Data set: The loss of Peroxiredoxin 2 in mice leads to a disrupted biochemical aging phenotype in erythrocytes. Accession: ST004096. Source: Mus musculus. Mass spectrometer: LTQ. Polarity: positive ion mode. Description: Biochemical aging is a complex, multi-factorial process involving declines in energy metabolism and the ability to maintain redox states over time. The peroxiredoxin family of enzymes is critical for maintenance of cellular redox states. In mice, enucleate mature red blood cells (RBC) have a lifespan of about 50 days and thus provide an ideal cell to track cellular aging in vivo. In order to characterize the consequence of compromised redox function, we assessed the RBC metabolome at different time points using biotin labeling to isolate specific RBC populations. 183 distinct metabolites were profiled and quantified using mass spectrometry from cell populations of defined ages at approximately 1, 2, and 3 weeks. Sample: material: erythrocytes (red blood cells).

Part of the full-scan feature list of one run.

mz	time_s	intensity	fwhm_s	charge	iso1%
249.2	353	1.1e4	12	-	-
548.5	353	1.1e4	2	-	-
665.2	353	1.1e4	6	-	-
667.9	353	9.3e3	4	-	-
613.4	353	8.6e3	5	-	-
794.0	354	4.7e4	2	-	-
463.9	354	4.0e4	3	1	35
978.1	354	4.0e4	2	-	-
626.1	354	3.3e4	2	-	-
514.0	354	3.3e4	2	-	-
268.2	354	2.5e4	7	-	-
842.4	354	2.2e4	4	-	-
400.5	354	1.9e4	3	-	-
911.8	354	1.7e4	6	-	-
685.5	354	1.6e4	4	1	66
726.6	354	1.5e4	3	-	-
814.3	354	1.3e4	4	-	-
977.4	354	1.1e4	3	-	-
905.4	354	9.6e3	2	-	-
766.3	354	5.6e4	5	-	-
520.0	354	4.4e4	3	-	-
927.3	354	2.9e4	4	-	-
513.3	354	2.5e4	4	-	-
720.0	354	2.3e4	4	-	-
645.4	354	2.1e4	3	-	-
914.4	354	1.8e4	5	-	-
892.5	354	1.6e4	3	-	-
335.3	354	1.4e4	10	-	-
322.4	354	1.4e4	9	-	-
192.2	354	1.3e4	14	-	-
713.7	354	1.1e4	3	-	-
772.5	355	4.9e4	6	1	62
404.7	355	3.3e4	4	-	-
421.3	355	2.7e4	6	-	-
718.0	355	2.6e4	2	-	-
518.9	355	2.3e4	3	-	-
212.2	355	2.3e4	18	-	-
254.1	355	2.2e4	5	-	-
625.0	355	2.0e4	6	-	-
310.3	355	1.9e4	8	-	-
158.2	355	1.8e4	13	-	-
131.2	355	1.7e4	13	-	-
911.5	355	1.6e4	5	-	-
221.1	355	1.3e4	8	-	-
755.6	355	1.2e4	3	-	-
736.4	355	1.0e4	3	-	-
371.2	355	4.4e4	2	-	-
476.0	355	3.5e4	2	-	-
779.9	355	3.4e4	1	-	-
197.2	355	3.3e4	5	-	-
186.1	355	3.1e4	14	-	-
209.1	355	3.0e4	6	-	-
361.4	355	2.9e4	11	-	-
372.3	355	2.9e4	8	-	-
469.3	355	2.8e4	3	-	-
776.5	355	2.3e4	4	-	-
956.2	355	2.0e4	4	-	-
716.3	355	2.0e4	5	-	-
885.9	355	1.6e4	5	-	-
283.2	355	1.5e4	13	-	-
775.4	355	1.3e4	5	-	-
342.3	355	1.1e4	2	-	-
141.2	355	7.9e3	4	-	-
461.4	355	7.8e3	7	-	-
824.4	355	4.0e4	6	-	-
149.0	355	3.8e4	12	-	-
195.0	355	3.1e4	13	-	-
376.2	355	2.8e4	4	-	-
444.1	355	2.7e4	3	-	-
771.5	355	2.7e4	3	-	-
896.5	355	2.1e4	6	-	-
663.2	355	2.0e4	3	-	-
207.1	355	1.8e4	4	-	-
600.4	355	1.6e4	7	-	-
216.2	355	1.6e4	13	-	-
848.4	355	1.6e4	10	-	-
925.3	355	1.2e4	3	-	-
226.3	355	9.8e3	12	-	-
238.2	355	7.6e3	2	-	-
234.1	356	5.6e4	4	1	20
173.1	356	5.1e4	14	-	-
168.1	356	4.8e4	11	-	-
643.1	356	4.4e4	4	-	-
477.9	356	3.7e4	12	1	43
278.3	356	2.5e4	4	-	-
159.2	356	2.1e4	14	-	-
301.2	356	2.1e4	9	-	-
680.0	356	1.9e4	5	-	-
211.1	356	1.8e4	10	-	-
241.2	356	1.5e4	8	-	-
493.3	356	1.4e4	3	-	-
189.1	356	1.3e4	10	-	-
756.6	356	1.3e4	5	-	-
738.6	356	1.3e4	7	-	-
113.2	356	9.4e3	4	-	-
849.2	356	2.3e4	3	-	-
148.2	356	2.3e4	5	-	-
850.4	356	2.2e4	4	-	-
432.3	356	2.1e4	7	-	-
831.9	356	2.1e4	4	-	-
346.2	356	2.0e4	12	-	-
255.2	356	1.9e4	11	-	-
251.2	356	1.8e4	2	-	-
312.2	356	1.8e4	2	-	-
194.2	356	1.8e4	3	-	-
170.2	356	1.6e4	14	-	-
879.5	356	1.4e4	4	-	-
225.2	356	1.4e4	5	-	-
494.1	356	1.2e4	5	-	-
556.3	356	9.5e3	3	-	-
264.2	356	8.4e3	3	-	-
836.5	357	4.5e4	9	-	-
185.2	357	3.9e4	21	-	-
643.6	357	3.8e4	3	-	-
210.2	357	3.4e4	15	-	-
955.6	357	3.0e4	5	-	-
224.1	357	2.8e4	7	-	-
183.2	357	1.9e4	5	-	-
187.1	357	1.9e4	4	-	-
257.2	357	1.8e4	9	-	-
327.2	357	1.7e4	3	-	-
374.2	357	1.6e4	4	-	-
233.2	357	1.5e4	6	-	-
878.5	357	1.4e4	8	-	-
286.2	357	1.4e4	4	-	-
259.2	357	1.4e4	12	-	-
302.3	357	1.3e4	5	-	-
347.3	357	1.2e4	2	-	-
262.2	357	1.2e4	4	-	-
729.7	357	1.2e4	3	-	-
508.0	357	1.0e4	3	-	-
352.2	357	9.6e3	5	-	-
334.3	357	8.5e3	3	-	-
307.1	357	4.9e4	4	-	-
387.3	357	3.4e4	2	-	-
172.2	357	2.8e4	4	-	-
147.2	357	2.6e4	14	-	-
722.5	357	2.5e4	5	-	-
876.4	357	2.3e4	5	-	-
519.4	357	2.1e4	3	-	-
215.2	357	2.1e4	4	-	-
179.2	357	1.8e4	4	-	-
298.2	357	1.7e4	8	-	-
645.7	357	1.6e4	2	-	-
213.1	357	1.6e4	4	-	-
363.2	357	1.5e4	4	-	-
272.2	357	1.4e4	4	-	-
289.2	357	1.3e4	4	-	-
253.2	357	1.3e4	5	-	-
191.2	357	1.1e4	14	-	-
134.2	357	1.0e4	3	-	-
128.2	357	9.6e3	5	-	-
784.5	358	5.1e4	6	-	-
204.2	358	4.3e4	5	-	-
383.4	358	4.2e4	7	-	-
662.4	358	3.9e4	3	-	-
203.1	358	3.9e4	20	-	-
705.5	358	3.8e4	2	-	-
150.2	358	3.3e4	14	-	-
232.2	358	2.5e4	4	-	-
864.4	358	1.8e4	3	-	-
633.2	358	1.7e4	2	-	-
190.1	358	1.7e4	11	-	-
231.2	358	1.5e4	13	-	-
269.3	358	1.4e4	4	-	-
319.1	358	1.4e4	5	-	-
750.5	358	1.3e4	6	-	-
287.2	358	1.2e4	10	-	-
267.2	358	1.1e4	2	-	-
145.2	358	7.8e3	3	-	-
103.2	358	2.7e4	15	-	-
160.4	358	2.6e4	5	-	-
178.2	358	2.2e4	13	-	-
635.0	358	2.2e4	5	-	-
273.2	358	2.1e4	5	-	-
104.2	358	1.8e4	12	-	-
704.4	358	1.7e4	5	-	-
594.4	358	1.4e4	2	-	-
261.2	358	8.9e3	3	-	-
696.0	358	8.1e3	3	-	-
855.5	358	8.0e3	2	-	-
836.1	358	5.3e4	3	1	58
427.2	358	4.7e4	2	1	33
217.2	358	3.4e4	5	-	-
681.6	358	2.6e4	3	-	-
509.3	358	1.5e4	4	-	-
552.5	359	3.6e4	2	-	-
905.9	359	2.1e4	2	-	-
485.2	359	1.6e4	3	-	-
916.3	359	1.3e4	4	-	-
748.5	359	5.5e4	7	-	-
496.2	359	5.4e4	2	-	-
625.9	359	4.7e4	4	-	-
754.3	359	4.4e4	3	-	-
874.5	359	3.1e4	2	1	56
671.1	359	2.8e4	2	-	-
774.6	359	2.7e4	8	-	-
553.6	359	2.6e4	3	-	-
746.4	359	2.5e4	3	-	-
728.6	359	2.5e4	5	-	-
706.7	359	2.5e4	4	-	-
766.5	359	2.4e4	2	-	-
791.6	360	4.5e4	3	-	-
887.2	360	4.1e4	3	-	-
463.3	360	2.5e4	3	-	-
536.2	360	1.6e4	6	-	-
568.3	360	1.5e4	8	-	-
740.9	360	1.4e4	4	-	-
471.2	360	9.4e3	4	-	-
525.0	360	2.8e4	4	-	-
726.6	360	2.5e4	5	-	-
847.9	360	2.2e4	5	-	-
903.0	360	1.7e4	3	-	-
818.3	360	5.3e4	3	-	-
372.4	360	2.2e4	8	-	-
638.1	360	2.0e4	2	-	-
823.5	360	1.9e4	10	-	-
477.0	360	1.8e4	4	-	-
520.4	360	1.6e4	3	-	-
496.6	361	5.7e4	5	-	-
624.2	361	5.5e4	4	-	-
745.4	361	5.3e4	3	-	-
747.3	361	4.3e4	2	-	-
623.1	361	3.5e4	4	-	-
507.5	361	3.5e4	4	-	-
399.2	361	3.4e4	7	-	-
301.1	361	1.1e4	5	-	-
792.5	361	3.0e4	6	-	-
459.2	361	2.9e4	3	-	-
604.0	361	2.6e4	2	-	-
846.1	361	2.4e4	4	-	-
713.7	361	2.3e4	2	-	-
888.0	361	1.6e4	7	-	-
573.6	361	1.4e4	4	-	-
600.2	361	1.4e4	9	-	-
592.4	362	2.6e4	2	-	-
596.3	362	1.6e4	3	-	-
530.4	362	3.6e4	1	-	-
494.3	362	3.0e4	2	-	-
798.5	362	2.7e4	3	-	-
662.7	362	2.7e4	8	1	61
888.9	362	2.1e4	2	-	-
504.2	362	1.9e4	1	-	-
509.9	362	1.9e4	2	-	-
979.0	362	1.6e4	3	-	-
594.4	362	1.4e4	2	-	-
200.2	362	4.7e4	2	-	-
528.3	362	4.1e4	3	-	-
467.6	362	3.4e4	4	-	-
850.1	362	2.4e4	3	-	-
644.3	362	1.8e4	2	-	-
404.3	362	1.7e4	4	-	-
209.1	362	1.6e4	4	-	-
444.3	362	1.3e4	3	-	-
499.3	362	1.1e4	3	-	-
131.2	362	1.0e4	2	-	-
277.1	362	1.0e4	4	-	-
299.2	363	2.8e4	3	-	-
369.3	363	2.5e4	4	-	-
723.6	363	2.2e4	2	-	-
309.4	363	1.8e4	3	-	-
288.1	363	1.5e4	2	-	-
370.3	363	1.4e4	3	-	-
866.6	363	1.4e4	3	-	-
481.5	363	1.3e4	5	-	-
728.6	363	1.3e4	2	-	-
697.6	363	7.9e3	3	-	-
757.4	363	4.0e4	4	-	-
672.0	363	3.2e4	5	-	-
755.2	363	2.0e4	4	-	-
937.6	363	1.4e4	3	-	-
795.7	363	1.3e4	3	-	-
875.7	363	1.3e4	4	-	-
134.1	363	1.3e4	8	-	-
548.3	363	1.1e4	2	-	-
443.2	363	8.9e3	3	-	-
976.4	363	7.3e3	3	-	-
800.3	364	4.0e4	4	-	-
721.6	364	3.0e4	5	-	-
477.6	364	2.5e4	4	-	-
330.5	364	1.9e4	2	-	-
679.5	364	1.8e4	3	-	-
963.6	364	1.6e4	3	-	-
342.4	364	1.3e4	2	-	-
708.2	364	1.2e4	2	-	-
999.0	364	1.1e4	2	-	-
374.3	364	9.1e3	5	-	-
145.2	364	8.3e3	3	-	-
586.2	364	5.4e4	7	-	-
130.2	364	4.7e4	8	-	-
705.2	364	3.4e4	3	-	-
774.4	364	3.2e4	6	-	-
662.0	364	3.1e4	5	-	-
381.3	364	2.6e4	3	-	-
529.3	364	2.6e4	5	-	-
682.7	364	2.2e4	2	-	-
686.4	364	2.0e4	2	-	-
375.3	364	2.0e4	7	-	-
688.5	364	1.8e4	8	-	-
665.3	364	1.7e4	3	-	-
642.1	364	1.4e4	4	-	-
143.2	364	1.3e4	3	-	-
366.4	364	1.1e4	5	-	-
357.3	364	1.0e4	4	-	-
974.5	364	9.9e3	4	-	-
105.0	364	7.7e3	4	-	-
129.1	364	3.3e4	10	-	-
387.4	364	2.6e4	3	-	-
182.2	364	2.6e4	4	-	-
406.5	364	2.5e4	6	-	-
133.1	364	2.3e4	5	-	-
346.2	364	2.0e4	13	-	-
886.2	364	1.8e4	4	-	-
766.5	364	1.7e4	4	-	-
718.3	364	1.7e4	10	-	-
904.6	364	1.6e4	4	-	-
838.6	364	1.4e4	4	-	-
265.1	364	1.4e4	9	-	-
162.1	364	1.3e4	7	-	-
885.2	364	1.2e4	2	-	-
570.2	364	1.1e4	3	-	-
141.1	364	1.0e4	5	-	-
243.2	364	8.3e3	3	-	-
390.5	365	5.2e4	4	-	-
848.5	365	3.9e4	4	1	69
780.4	365	3.8e4	3	1	57
815.5	365	3.5e4	2	1	64
706.1	365	3.1e4	2	-	-
796.7	365	2.1e4	4	-	-
771.4	365	1.9e4	2	-	-
578.2	365	1.9e4	4	-	-
747.7	365	1.5e4	8	-	-
591.5	365	1.5e4	4	-	-
293.5	365	1.5e4	2	-	-
283.2	365	1.3e4	4	-	-
123.2	365	1.2e4	5	-	-
698.3	365	8.3e3	2	-	-
828.7	365	5.4e4	2	-	-
844.5	365	3.7e4	4	1	65
843.1	365	3.5e4	4	-	-
491.1	365	2.7e4	2	-	-
769.4	365	2.6e4	3	-	-
817.2	365	2.4e4	6	-	-
846.5	365	2.2e4	6	-	-
702.8	365	1.7e4	3	-	-
674.4	365	1.2e4	2	-	-
282.2	365	1.1e4	4	-	-
676.7	365	1.1e4	2	-	-
912.6	365	1.1e4	3	-	-
450.9	365	1.0e4	3	-	-
824.9	366	5.3e4	4	-	-
424.5	366	2.7e4	4	-	-
436.3	366	2.6e4	7	-	-
423.0	366	2.4e4	2	-	-
858.6	366	2.2e4	3	-	-
796.3	366	2.2e4	7	-	-
357.2	366	2.2e4	12	-	-
334.1	366	1.9e4	2	-	-
380.1	366	1.9e4	6	-	-
230.1	366	1.9e4	6	-	-
587.2	366	1.9e4	6	-	-
860.9	366	1.8e4	2	-	-
328.2	366	1.8e4	5	-	-
678.4	366	1.8e4	3	-	-
296.0	366	1.8e4	3	-	-
254.2	366	1.6e4	7	-	-
691.8	366	1.4e4	5	1	49
643.6	366	1.3e4	6	-	-
726.1	366	1.2e4	2	-	-
371.3	366	1.0e4	4	-	-
350.3	366	1.0e4	3	-	-
556.3	366	9.8e3	4	-	-
892.9	366	9.3e3	4	-	-
468.0	366	5.4e4	2	-	-
304.1	366	4.6e4	4	-	-
843.4	366	4.3e4	3	-	-
814.7	366	3.6e4	3	-	-
469.1	366	3.0e4	3	-	-
423.3	366	2.5e4	5	-	-
635.6	366	1.9e4	6	-	-
840.5	366	1.9e4	4	-	-
233.3	366	1.8e4	3	-	-
291.1	366	1.7e4	13	-	-
703.2	366	1.7e4	4	-	-
446.3	366	1.6e4	4	-	-
289.0	366	1.5e4	3	-	-
536.2	366	1.2e4	3	-	-
831.5	366	5.2e4	4	-	-
646.3	366	3.6e4	3	-	-
700.9	366	2.6e4	3	-	-
490.3	366	2.6e4	6	-	-
315.1	366	2.2e4	2	-	-
691.3	366	2.0e4	4	1	34
340.5	366	1.6e4	4	-	-
872.8	366	1.5e4	4	-	-
533.8	366	1.3e4	4	-	-
247.1	366	1.3e4	3	-	-
879.5	366	1.2e4	7	-	-
818.3	367	4.8e4	5	-	-
896.5	367	4.0e4	4	-	-
